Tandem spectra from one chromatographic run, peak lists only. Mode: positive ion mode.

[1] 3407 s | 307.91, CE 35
244.06	100
280.00	100
265.87	72
245.06	30
202.07	27
266.86	18
209.05	14
174.90	12
281.14	12
208.12	9
180.06	5
203.06	4
237.89	3
223.01	3
216.03	3
267.77	2
246.02	2
210.14	2
175.95	1
240.18	1

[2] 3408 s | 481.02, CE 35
440.02	100
439.16	17
440.95	16
457.67	13
456.92	7
438.17	3
458.59	2
456.08	1

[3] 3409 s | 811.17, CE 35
736.57	100
680.06	49
737.34	20
788.15	13
681.14	9
723.05	9
666.51	7
793.20	7
789.12	6
738.00	6
801.76	6
665.78	5
438.08	5
727.64	4
794.00	3
722.26	3
308.40	2
456.16	2
728.44	2
671.95	2
439.28	1
538.23	1
780.20	1
343.88	1
421.21	1
609.49	1
532.21	1
667.36	1
626.48	1
802.59	1
723.85	1
671.11	1

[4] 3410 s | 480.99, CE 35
440.05	100
438.10	51
439.30	21
457.38	19
440.96	17
455.62	6
454.98	3
458.67	1

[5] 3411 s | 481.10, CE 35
440.05	100
439.34	22
440.98	17
457.57	15
438.11	9
456.74	5
458.61	3
455.55	2

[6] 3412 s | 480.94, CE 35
440.02	100
438.07	38
440.98	16
457.66	14
439.05	11
456.81	5
455.70	5
454.95	2
458.78	2

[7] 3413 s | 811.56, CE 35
737.04	100
736.33	95
680.15	68
788.10	29
801.77	22
666.10	19
722.65	18
681.10	15
438.06	11
737.95	10
728.07	8
793.53	8
788.88	8
723.70	4
794.26	4
802.46	4
538.28	4
456.11	4
792.84	4
555.34	3
308.29	3
667.09	3
789.57	2
439.19	2
421.17	2
682.51	2
344.01	2
780.65	2
626.24	2
617.22	2
688.45	2
457.26	2
509.30	2
671.17	1
532.00	1
399.18	1

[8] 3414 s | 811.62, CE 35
736.59	100
679.80	33
737.44	28
680.52	21
787.80	12
788.50	11
801.72	10
723.04	7
438.00	7
666.68	7
665.83	7
793.17	6
722.35	5
793.99	4
727.71	4
802.43	3
439.21	3
795.28	3
538.33	2
308.16	2
456.08	2
738.45	2
681.34	2
671.38	2
728.62	2
626.33	1
780.67	1
309.31	1
251.24	1
789.44	1
555.21	1
421.19	1
396.18	1
407.22	1

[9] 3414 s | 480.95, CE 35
440.10	100
438.14	65
439.34	20
457.39	17
455.53	9
440.97	9

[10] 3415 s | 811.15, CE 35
736.58	100
680.52	29
679.79	29
737.49	22
788.57	16
787.86	16
666.20	15
793.20	10
723.01	10
722.38	9
801.73	9
727.91	7
438.09	7
738.43	4
780.64	3
308.23	3
789.57	3
455.98	3
681.64	2
666.91	2
723.78	2
555.20	2
729.13	2
538.35	2
626.24	2
794.93	2
439.15	2
344.00	2
657.82	1
609.50	1
714.33	1
671.25	1
795.64	1
802.80	1
566.37	1
616.99	1

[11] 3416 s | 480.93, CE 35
439.97	100
437.96	30
457.55	16
441.00	15
438.97	12
455.58	5
456.57	3
458.76	1

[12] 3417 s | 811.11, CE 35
736.58	100
680.03	51
788.14	21
737.48	16
666.04	12
722.67	12
793.15	8
680.89	8
437.96	6
793.86	5
801.42	4
789.01	4
681.52	4
802.06	3
308.26	3
727.70	3
456.42	2
728.55	2
723.46	2
780.36	2
667.17	2
538.29	2
455.80	2
421.25	2
439.24	2
789.81	2
738.47	1
671.20	1
682.63	1
795.47	1
657.53	1
764.10	1
532.07	1
555.29	1

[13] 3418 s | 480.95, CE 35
439.96	100
441.08	14
457.63	12
438.97	12
437.98	9
457.00	4
456.26	2
455.26	1

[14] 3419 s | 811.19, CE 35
736.60	100
680.06	39
737.55	20
788.08	15
722.64	12
793.23	8
681.01	8
801.90	7
666.53	6
437.97	5
727.75	4
665.80	4
794.26	3
308.17	2
728.67	2
456.16	2
555.42	2
682.06	2
789.03	2
538.27	2
780.27	2
723.59	2
671.16	1
609.28	1
421.27	1
795.35	1
781.48	1
532.13	1
439.14	1

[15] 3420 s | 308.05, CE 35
280.02	100
244.07	91
265.92	69
202.00	33
245.04	25
266.96	14
209.16	12
174.98	11
281.03	11
208.03	9
180.12	3
203.07	3
237.92	3
216.07	3
222.98	3
246.11	2
210.17	2
267.92	2
284.79	1
240.03	1
283.88	1
167.10	1

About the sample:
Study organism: Lotus japonicus
MS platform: LTQ-FT (Thermo Fisher Scientific)
This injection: organism: Lotus japonicus; ecotype: B-129; tissue: leaf
Study: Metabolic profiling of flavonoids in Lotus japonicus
